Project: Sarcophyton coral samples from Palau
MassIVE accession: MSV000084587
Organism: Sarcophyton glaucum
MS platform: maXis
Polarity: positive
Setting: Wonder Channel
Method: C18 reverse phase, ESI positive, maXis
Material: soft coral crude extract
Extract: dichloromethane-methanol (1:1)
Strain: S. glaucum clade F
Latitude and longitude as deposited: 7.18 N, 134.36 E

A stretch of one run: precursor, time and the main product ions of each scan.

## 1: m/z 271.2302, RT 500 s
79.025: 15
81.041: 38
91.027: 36
93.043: 49
95.059: 44
103.029: 11
105.044: 100
107.060: 84
109.076: 60
117.044: 12
119.061: 97
121.078: 62
123.093: 18
131.062: 21
133.079: 87
134.082: 11
135.094: 57
145.082: 35
147.096: 59
149.111: 13
157.082: 15
159.097: 40
160.103: 14
161.113: 38
173.114: 26
187.129: 17
201.147: 19
271.231: 12

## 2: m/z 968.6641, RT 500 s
104.081: 6
132.079: 4
314.091: 9
371.177: 3
544.361: 65
545.365: 25
546.365: 5
562.373: 18
563.377: 8
625.425: 2
968.664: 100

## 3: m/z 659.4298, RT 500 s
297.194: 3
337.170: 10
338.175: 4
339.184: 4
341.200: 7
355.181: 100
356.184: 24
357.191: 10
359.211: 4
516.515: 4
534.524: 6
656.408: 6
657.416: 15
659.426: 25

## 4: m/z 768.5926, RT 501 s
184.055: 100
185.058: 5
765.458: 20
766.463: 12
768.593: 5

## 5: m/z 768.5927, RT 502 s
184.056: 100
185.059: 5
491.256: 3
765.457: 21
766.461: 12
768.591: 6

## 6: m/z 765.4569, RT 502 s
184.056: 100
185.059: 4
491.257: 4
515.263: 4
763.498: 6
765.458: 28

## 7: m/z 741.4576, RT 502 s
93.043: 3
175.093: 4
184.056: 100
185.061: 4
213.146: 3
307.218: 7
313.263: 4
314.274: 3
381.198: 5
428.370: 3
489.239: 8
491.256: 15
492.262: 4
493.273: 8
555.491: 12
556.507: 4
679.398: 6
680.410: 4
720.536: 3
738.555: 8
739.413: 6
739.460: 4
739.554: 7
739.617: 4
741.458: 83

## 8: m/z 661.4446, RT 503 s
339.185: 12
340.187: 3
357.196: 100
358.201: 22
359.206: 3
659.436: 3
661.444: 15

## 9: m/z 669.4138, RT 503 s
165.071: 4
262.241: 20
263.245: 2
308.286: 5
333.195: 3
334.200: 2
339.185: 35
340.187: 11
341.194: 2
353.201: 33
354.204: 11
355.181: 3
356.189: 6
528.513: 32
529.514: 6
530.520: 2
543.496: 2
546.522: 34
547.526: 11
548.535: 2
625.422: 2
651.408: 3
666.522: 3
666.560: 4
667.425: 3
667.513: 3
667.566: 4
669.413: 100

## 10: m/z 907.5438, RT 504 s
184.057: 4
187.129: 2
205.144: 2
207.982: 5
325.202: 3
331.174: 3
341.201: 2
355.186: 3
457.302: 2
500.495: 2
533.302: 2
538.514: 4
539.521: 2
655.328: 5
656.332: 5
723.584: 3
727.603: 2
741.458: 4
742.457: 4
776.521: 2
839.498: 2
851.560: 6
852.566: 4
904.582: 4
904.689: 2
905.575: 4
905.777: 3
907.544: 100

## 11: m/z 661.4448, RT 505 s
339.184: 14
340.189: 3
357.196: 100
358.200: 23
359.205: 4
361.227: 9
659.430: 4
661.445: 18

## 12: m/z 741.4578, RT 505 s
121.076: 3
149.109: 3
184.055: 83
305.200: 4
381.193: 5
428.371: 3
489.242: 12
490.246: 5
491.259: 4
493.270: 8
494.278: 3
555.493: 3
679.405: 3
738.459: 3
738.545: 6
739.421: 4
739.481: 4
739.530: 4
741.458: 100

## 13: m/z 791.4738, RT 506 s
85.000: 1
104.083: 2
107.063: 1
128.121: 1
131.060: 1
133.080: 2
146.960: 1
184.056: 27
185.027: 1
367.187: 1
399.284: 1
489.241: 18
490.249: 7
491.251: 1
543.291: 9
544.297: 3
607.503: 2
653.419: 4
654.418: 3
731.501: 10
732.503: 2
733.513: 2
770.560: 2
788.573: 5
789.511: 2
789.556: 2
789.602: 2
791.474: 100

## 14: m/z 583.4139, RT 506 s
93.043: 46
105.045: 37
107.061: 52
119.061: 69
121.078: 56
131.063: 42
133.079: 47
143.064: 52
145.080: 88
157.082: 100
159.097: 55
169.083: 52
171.098: 66
173.114: 65
183.098: 73
185.114: 40
195.100: 44
197.116: 64
199.131: 59
207.099: 51
209.116: 90
221.116: 56
223.133: 38
249.152: 41
261.151: 54
275.168: 61
283.195: 37
583.410: 68

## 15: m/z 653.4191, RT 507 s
85.000: 2
339.184: 4
353.165: 7
355.179: 2
367.180: 52
368.184: 11
369.191: 3
651.409: 4
651.461: 2
653.418: 100

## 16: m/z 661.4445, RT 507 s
159.098: 4
323.191: 3
325.202: 5
327.220: 6
337.169: 3
339.183: 14
340.189: 5
341.200: 10
342.202: 5
343.216: 10
353.164: 11
354.169: 7
355.180: 25
356.185: 5
357.196: 100
358.198: 25
359.207: 13
361.225: 10
371.173: 8
372.181: 4
373.191: 4
375.207: 6
516.506: 4
534.525: 5
536.502: 5
658.423: 14
659.431: 41
661.445: 38

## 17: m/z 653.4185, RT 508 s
85.000: 2
339.184: 6
341.200: 3
353.165: 7
353.197: 3
355.183: 3
367.180: 63
368.184: 13
369.188: 3
650.420: 2
651.411: 4
651.486: 2
653.418: 100

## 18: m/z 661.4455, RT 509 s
147.993: 8
262.238: 5
278.275: 7
327.220: 7
339.186: 14
340.187: 5
341.198: 21
342.203: 6
343.217: 10
353.166: 6
355.180: 24
356.186: 11
357.196: 100
358.199: 29
359.209: 17
360.214: 7
361.227: 9
371.175: 7
516.515: 11
517.517: 7
534.524: 9
536.508: 6
538.457: 10
556.468: 12
658.417: 12
658.452: 11
659.430: 43
661.446: 30

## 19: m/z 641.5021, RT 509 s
81.042: 6
95.059: 9
109.076: 9
123.094: 9
165.143: 7
243.197: 11
256.252: 7
260.225: 33
261.228: 11
262.241: 15
264.257: 6
280.251: 13
334.301: 24
339.185: 15
341.199: 11
355.178: 12
397.194: 10
498.463: 93
499.469: 36
500.478: 26
501.481: 7
502.496: 8
516.475: 100
517.478: 48
518.487: 24
519.489: 6
520.508: 9
639.411: 11

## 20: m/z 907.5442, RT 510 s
184.055: 1
207.982: 2
311.243: 1
313.262: 2
355.179: 1
371.177: 1
445.264: 1
497.315: 1
518.486: 2
538.521: 1
591.382: 1
625.436: 1
651.301: 2
659.363: 7
660.368: 3
723.576: 1
746.485: 1
767.474: 7
768.476: 3
769.488: 1
851.560: 3
852.573: 1
903.588: 2
903.674: 1
904.584: 2
904.664: 2
905.560: 1
907.544: 100

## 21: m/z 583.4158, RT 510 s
105.044: 40
107.061: 50
119.061: 80
121.077: 43
131.064: 56
133.079: 77
135.094: 45
143.064: 41
145.080: 51
147.095: 48
157.081: 79
159.096: 69
161.112: 40
165.072: 33
171.098: 100
173.114: 77
175.130: 43
183.097: 59
185.114: 36
195.099: 47
199.132: 45
207.100: 39
209.116: 54
221.117: 35
249.150: 36
259.191: 35
307.218: 48
333.235: 34

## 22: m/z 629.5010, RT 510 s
121.078: 4
223.050: 14
225.032: 6
248.223: 6
262.241: 30
263.244: 7
266.236: 11
281.043: 7
285.000: 11
299.053: 11
325.202: 4
339.184: 37
340.188: 35
341.198: 16
343.213: 4
353.166: 10
355.062: 33
356.063: 6
357.062: 6
371.176: 7
373.194: 5
486.464: 58
487.466: 16
504.475: 37
505.479: 16
609.415: 6
626.425: 77
627.433: 100

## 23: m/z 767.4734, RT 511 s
184.056: 58
185.059: 3
333.232: 2
491.258: 15
492.262: 4
517.276: 12
518.278: 4
767.473: 100

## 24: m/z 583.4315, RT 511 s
93.043: 23
95.058: 19
105.044: 18
107.059: 23
109.076: 26
119.062: 24
121.078: 25
131.063: 29
133.079: 37
135.095: 38
145.080: 38
147.096: 51
149.112: 27
157.081: 25
159.097: 32
161.113: 51
171.098: 28
173.115: 29
175.129: 20
185.116: 18
213.148: 17
215.164: 26
241.182: 29
259.193: 25
307.216: 55
333.235: 54
491.388: 23
583.433: 100

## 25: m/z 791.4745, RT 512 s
104.081: 1
133.079: 1
135.094: 1
146.962: 1
161.112: 1
184.055: 9
185.025: 1
185.060: 1
243.071: 2
333.235: 1
515.259: 16
516.263: 5
517.277: 12
518.277: 4
519.280: 1
607.505: 1
731.499: 2
732.494: 1
733.516: 1
788.578: 1
789.522: 1
791.474: 100

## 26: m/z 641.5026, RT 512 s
95.059: 12
109.075: 9
123.094: 6
159.097: 7
243.196: 6
260.225: 33
261.229: 8
262.241: 29
264.256: 11
280.254: 14
334.301: 18
339.185: 12
341.199: 20
355.181: 18
357.193: 9
358.199: 7
397.192: 9
498.463: 79
499.467: 28
500.477: 29
501.481: 7
502.497: 20
516.476: 100
517.479: 38
518.487: 30
519.491: 8
520.504: 15
639.408: 18

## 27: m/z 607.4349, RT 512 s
95.060: 11
119.062: 16
121.077: 10
131.062: 8
133.078: 13
135.094: 11
147.097: 12
149.112: 11
159.096: 14
161.113: 24
171.097: 12
173.113: 10
175.131: 13
187.132: 9
211.132: 9
227.165: 8
237.060: 8
241.181: 11
297.194: 13
331.218: 10
333.233: 23
337.168: 25
355.063: 9
355.180: 100
356.183: 9
593.413: 16
605.408: 12
607.437: 31

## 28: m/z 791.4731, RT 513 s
104.081: 5
121.077: 1
127.016: 1
146.959: 2
161.112: 2
184.056: 26
185.028: 1
243.071: 5
313.267: 1
331.222: 1
333.236: 1
367.172: 1
515.261: 18
516.266: 6
517.275: 20
518.276: 5
519.285: 1
585.519: 1
607.500: 2
629.413: 1
653.422: 1
731.500: 4
732.508: 2
733.510: 3
788.563: 4
789.454: 1
789.525: 4
791.474: 100

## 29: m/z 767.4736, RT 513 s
184.055: 100
185.059: 4
491.261: 5
517.278: 4
767.473: 34

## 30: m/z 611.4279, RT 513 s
84.999: 4
109.075: 3
133.079: 3
143.066: 3
144.079: 3
149.111: 3
157.082: 4
159.097: 6
187.094: 5
237.060: 8
291.146: 7
297.193: 6
337.171: 34
338.172: 11
355.063: 4
355.180: 100
356.184: 28
357.195: 10
359.211: 3
571.370: 5
593.419: 12
594.416: 6
608.467: 4
608.675: 4
609.415: 11
611.427: 58

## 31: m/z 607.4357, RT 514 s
85.000: 8
93.043: 9
95.058: 7
97.073: 7
133.079: 10
135.058: 10
135.094: 13
147.097: 8
149.112: 7
157.080: 7
159.096: 11
163.129: 7
183.097: 9
185.114: 7
237.057: 14
275.151: 10
291.147: 10
293.195: 10
297.194: 7
337.172: 18
353.165: 19
355.180: 100
356.186: 22
357.197: 8
593.414: 9
604.435: 8
605.380: 15
605.433: 14

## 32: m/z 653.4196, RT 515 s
85.001: 7
93.042: 6
123.092: 5
135.095: 5
149.111: 4
199.132: 5
230.174: 7
248.185: 7
271.193: 5
299.189: 9
328.154: 4
338.175: 6
339.185: 19
339.243: 7
341.192: 7
353.163: 36
355.183: 12
356.182: 5
367.182: 100
368.185: 22
369.195: 5
544.467: 4
650.398: 6
650.436: 6
650.510: 4
651.417: 9
651.475: 5
653.422: 40

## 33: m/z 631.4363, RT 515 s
81.041: 7
121.078: 10
147.098: 8
149.073: 8
171.100: 8
175.092: 7
187.097: 7
211.129: 7
262.240: 32
266.236: 12
327.220: 7
334.199: 8
339.187: 16
340.188: 17
341.195: 13
342.200: 7
355.180: 27
356.180: 10
357.192: 8
373.189: 8
486.464: 34
487.467: 23
504.477: 29
505.473: 14
610.432: 13
628.439: 100
628.510: 8
629.442: 57

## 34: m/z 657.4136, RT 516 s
262.242: 42
263.245: 7
264.253: 5
296.248: 10
337.168: 6
339.184: 11
339.245: 4
341.201: 11
350.296: 5
353.164: 100
354.166: 21
355.181: 19
356.188: 6
357.195: 5
367.180: 7
368.185: 7
486.466: 5
498.462: 4
516.475: 48
517.477: 11
534.486: 60
535.488: 18
641.416: 7
654.424: 7
654.568: 25
655.429: 11
655.573: 12
657.414: 67

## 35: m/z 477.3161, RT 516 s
137.072: 5
153.034: 15
165.072: 100
166.075: 20
177.071: 4
184.057: 6
203.164: 4
219.126: 3
365.186: 15
475.320: 4
477.316: 36

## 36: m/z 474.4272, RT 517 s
165.072: 100
166.076: 12
177.074: 3
205.109: 7
359.286: 3
365.184: 5

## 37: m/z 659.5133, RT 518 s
95.058: 3
126.008: 5
245.213: 7
262.240: 72
263.244: 17
274.240: 4
278.238: 6
292.253: 7
296.249: 21
339.185: 4
341.198: 8
350.298: 7
353.162: 6
355.180: 9
356.185: 4
357.197: 4
486.464: 8
487.469: 4
498.466: 6
516.476: 87
517.479: 36
518.483: 7
534.486: 100
535.489: 36
536.491: 7
657.419: 6

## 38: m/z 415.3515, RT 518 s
81.040: 5
95.057: 7
97.075: 5
107.060: 5
109.079: 6
119.062: 5
121.078: 9
135.093: 7
137.111: 5
145.081: 6
147.096: 11
157.081: 13
159.097: 17
163.092: 6
163.127: 6
171.098: 7
175.092: 18
185.113: 7
211.131: 5
215.128: 5
221.210: 6
259.230: 5
271.192: 5
293.287: 8
317.280: 7
379.328: 14
397.342: 32
415.352: 100

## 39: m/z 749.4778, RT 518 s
95.058: 4
121.076: 4
145.077: 6
177.109: 4
184.056: 63
185.060: 4
203.166: 6
294.310: 5
307.292: 7
321.303: 7
339.185: 42
340.189: 7
350.293: 5
361.267: 44
362.270: 5
392.287: 6
428.373: 18
429.369: 7
433.269: 19
434.272: 8
465.253: 5
466.263: 4
466.322: 4
684.515: 10
746.508: 10
746.595: 10
747.560: 15
749.481: 100

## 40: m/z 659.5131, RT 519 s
95.059: 3
109.077: 3
245.213: 7
262.240: 74
263.245: 19
274.240: 4
278.236: 4
292.253: 6
296.248: 20
297.252: 5
350.297: 7
353.164: 3
355.180: 34
356.184: 6
357.192: 4
486.463: 9
487.468: 4
498.463: 6
516.475: 86
517.479: 33
518.482: 6
534.486: 100
535.489: 39
536.492: 8

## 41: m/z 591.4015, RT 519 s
93.044: 6
119.061: 5
121.078: 5
131.060: 5
145.081: 7
147.093: 6
160.101: 5
169.085: 5
173.113: 6
205.067: 22
289.165: 5
307.185: 17
308.179: 5
325.204: 8
339.185: 5
341.204: 6
343.212: 5
461.301: 6
488.290: 5
489.293: 100
490.301: 36
491.299: 8
573.393: 6
588.428: 6
588.552: 9
589.389: 10
589.442: 11
591.399: 29

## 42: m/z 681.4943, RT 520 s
119.062: 8
121.040: 8
123.056: 10
129.981: 10
135.092: 8
139.053: 9
147.993: 34
177.110: 8
183.094: 7
209.116: 9
269.179: 9
271.160: 8
297.176: 19
315.185: 15
353.202: 22
357.190: 10
364.277: 9
367.181: 40
368.185: 16
556.470: 86
557.474: 27
558.467: 7
574.479: 95
575.485: 39
678.561: 11
679.458: 17
679.563: 12
681.495: 100

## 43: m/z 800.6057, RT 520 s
95.058: 3
104.081: 12
119.061: 3
132.080: 5
145.079: 3
184.055: 83
185.060: 10
309.232: 10
310.229: 2
311.229: 4
385.271: 3
477.318: 3
797.528: 5
797.628: 6
798.621: 4
800.607: 100

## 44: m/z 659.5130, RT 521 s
119.062: 3
126.008: 4
245.212: 6
262.240: 81
263.244: 18
274.240: 4
278.237: 6
292.252: 6
296.248: 21
297.251: 5
350.298: 8
355.181: 18
356.184: 4
357.194: 4
486.465: 9
487.469: 3
498.464: 8
516.475: 91
517.478: 35
518.479: 6
534.486: 100
535.490: 40
536.495: 8
657.427: 3

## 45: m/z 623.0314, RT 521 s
289.932: 3
331.945: 8
339.186: 8
351.952: 5
353.949: 4
357.197: 6
369.195: 4
393.965: 14
413.973: 9
415.967: 11
455.984: 12
457.979: 5
475.991: 15
477.986: 27
540.004: 72
541.008: 10
558.015: 24
623.032: 100

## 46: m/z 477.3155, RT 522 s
125.035: 18
135.022: 6
153.034: 71
154.036: 5
165.072: 30
171.047: 46
172.049: 4
184.055: 7
193.029: 3
203.167: 4
205.103: 2
253.053: 5
305.162: 14
306.166: 3
365.187: 24
366.190: 7
417.293: 11
418.293: 3
475.335: 3
477.314: 100

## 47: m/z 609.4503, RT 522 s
105.044: 8
119.062: 10
135.094: 11
145.081: 8
147.096: 12
149.111: 8
159.097: 14
161.113: 20
171.098: 10
173.113: 17
175.129: 13
185.113: 8
187.130: 8
237.058: 14
241.182: 19
257.179: 7
259.192: 17
275.151: 13
291.143: 7
333.234: 35
334.238: 8
335.248: 8
355.180: 100
356.183: 20
591.438: 8
607.361: 15
607.428: 12
609.446: 44

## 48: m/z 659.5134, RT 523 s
126.009: 4
245.211: 5
262.241: 73
263.244: 15
274.241: 4
278.236: 4
292.253: 5
296.247: 15
350.299: 6
355.181: 7
486.464: 8
487.468: 4
498.464: 7
516.475: 81
517.479: 32
518.480: 7
534.486: 100
535.489: 38
536.495: 8
641.501: 4
657.432: 9

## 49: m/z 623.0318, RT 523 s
289.932: 5
331.946: 7
339.184: 7
351.951: 6
369.195: 5
393.964: 16
413.971: 11
415.966: 10
455.983: 14
457.980: 5
475.990: 18
477.986: 30
478.986: 4
540.004: 81
541.006: 11
558.015: 25
623.031: 100

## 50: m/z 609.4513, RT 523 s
93.043: 3
133.078: 3
145.079: 5
147.096: 4
149.111: 3
159.097: 4
161.112: 4
173.114: 4
237.059: 17
267.196: 3
275.150: 12
276.153: 4
291.146: 9
307.216: 11
325.208: 4
337.166: 6
355.181: 100
356.183: 23
357.194: 6
607.365: 11
607.429: 23
609.452: 13

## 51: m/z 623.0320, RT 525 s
289.933: 4
331.944: 8
339.185: 5
351.952: 5
393.965: 14
413.971: 10
415.967: 10
455.982: 14
457.979: 5
475.989: 18
477.986: 29
487.374: 6
540.004: 76
541.006: 9
558.015: 26
623.031: 100
